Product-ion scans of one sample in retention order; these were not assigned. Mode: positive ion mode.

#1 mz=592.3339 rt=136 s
* 592.3379 -> 100.00,
* 557.4550 -> 19.51,
* 551.4362 -> 16.72,
* 495.0762 -> 12.30,
* 295.1932 -> 11.03,
* 575.4617 -> 9.99,
* 551.1430 -> 9.47,
* 531.2772 -> 7.97,
* 59.0617 -> 6.96,
* 532.3418 -> 4.45,
* 313.2013 -> 3.93,
* 119.0861 -> 3.61,
* 569.1356 -> 3.35,
* 539.4421 -> 3.20

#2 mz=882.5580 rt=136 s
* 394.3516 -> 100.00,
* 377.3259 -> 60.69,
* 195.1221 -> 34.62,
* 532.2831 -> 16.72,
* 533.2831 -> 10.68,
* 531.2733 -> 6.76,
* 548.2994 -> 5.30,
* 549.3172 -> 4.49,
* 352.3225 -> 4.01,
* 351.3343 -> 3.92,
* 550.3466 -> 2.04

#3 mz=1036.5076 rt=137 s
* 531.2756 -> 100.00,
* 548.2983 -> 43.21,
* 1036.5098 -> 34.62,
* 397.2009 -> 6.09,
* 119.0856 -> 3.19,
* 411.1834 -> 2.73,
* 307.1208 -> 2.15

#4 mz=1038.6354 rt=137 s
* 532.2771 -> 100.00,
* 533.2798 -> 85.16,
* 508.3743 -> 68.85,
* 531.2719 -> 64.40,
* 549.3045 -> 42.58,
* 550.3084 -> 39.58,
* 548.3013 -> 25.46,
* 978.4549 -> 10.62,
* 1038.6426 -> 10.09,
* 398.2118 -> 6.30,
* 264.1288 -> 6.04,
* 119.0867 -> 5.67,
* 433.1516 -> 4.31,
* 489.2204 -> 3.99

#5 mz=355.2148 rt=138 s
* 295.1942 -> 100.00,
* 313.2060 -> 41.28,
* 355.2182 -> 10.95,
* 331.2128 -> 3.17

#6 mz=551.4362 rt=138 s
* 534.2855 -> 100.00,
* 295.1940 -> 66.99,
* 551.4340 -> 63.82,
* 313.2058 -> 26.22,
* 119.0853 -> 16.97,
* 120.0883 -> 11.71,
* 491.2272 -> 8.83,
* 400.2140 -> 7.34,
* 133.0639 -> 4.12,
* 491.2391 -> 3.88,
* 237.1617 -> 3.46,
* 399.2106 -> 3.34,
* 310.1400 -> 3.08,
* 309.1248 -> 2.77

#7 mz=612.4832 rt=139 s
* 577.4820 -> 100.00,
* 595.4930 -> 65.92,
* 559.4720 -> 53.76,
* 435.3465 -> 15.20,
* 391.3564 -> 15.17,
* 279.2313 -> 10.98,
* 405.3719 -> 10.78,
* 552.4400 -> 8.09,
* 541.4614 -> 5.06,
* 295.1934 -> 4.98,
* 421.3692 -> 4.46,
* 375.3626 -> 4.36,
* 296.1973 -> 3.60,
* 297.2411 -> 2.98

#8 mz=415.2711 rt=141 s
* 295.1929 -> 100.00,
* 313.2042 -> 39.31,
* 355.2177 -> 30.49,
* 119.0862 -> 10.21,
* 373.2314 -> 10.12,
* 331.2168 -> 3.78,
* 303.0792 -> 2.30

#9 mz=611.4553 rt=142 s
* 551.4339 -> 100.00,
* 295.1944 -> 88.33,
* 576.4698 -> 56.74,
* 594.4811 -> 56.15,
* 313.2037 -> 47.49,
* 558.4592 -> 24.61,
* 280.2356 -> 15.60,
* 569.4368 -> 14.39,
* 279.2310 -> 14.27,
* 404.3618 -> 12.33,
* 355.2213 -> 11.22,
* 611.4578 -> 10.77,
* 296.2281 -> 8.24,
* 277.2182 -> 8.14

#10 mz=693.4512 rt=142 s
* 693.4532 -> 100.00,
* 633.4360 -> 45.04,
* 573.4306 -> 10.80,
* 655.4434 -> 2.94,
* 591.4276 -> 2.79,
* 652.4208 -> 2.20,
* 377.2147 -> 1.67,
* 657.4285 -> 1.47,
* 633.4651 -> 1.39

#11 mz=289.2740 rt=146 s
* 107.0721 -> 100.00,
* 254.2346 -> 48.68,
* 244.1914 -> 47.69,
* 254.2093 -> 36.49,
* 89.0624 -> 36.00,
* 59.0626 -> 17.60,
* 272.1586 -> 12.59,
* 254.1772 -> 12.17,
* 136.1220 -> 8.90

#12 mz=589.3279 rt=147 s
* 589.3259 -> 100.00,
* 59.0629 -> 11.07,
* 587.4469 -> 1.90

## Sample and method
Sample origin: Homo sapiens
Method: positive mode
Material: serum
Time: baseline
Clinical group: no significant arthralgia, stayed on therapy
Treatment: before aromatase inhibitor therapy
Dataset: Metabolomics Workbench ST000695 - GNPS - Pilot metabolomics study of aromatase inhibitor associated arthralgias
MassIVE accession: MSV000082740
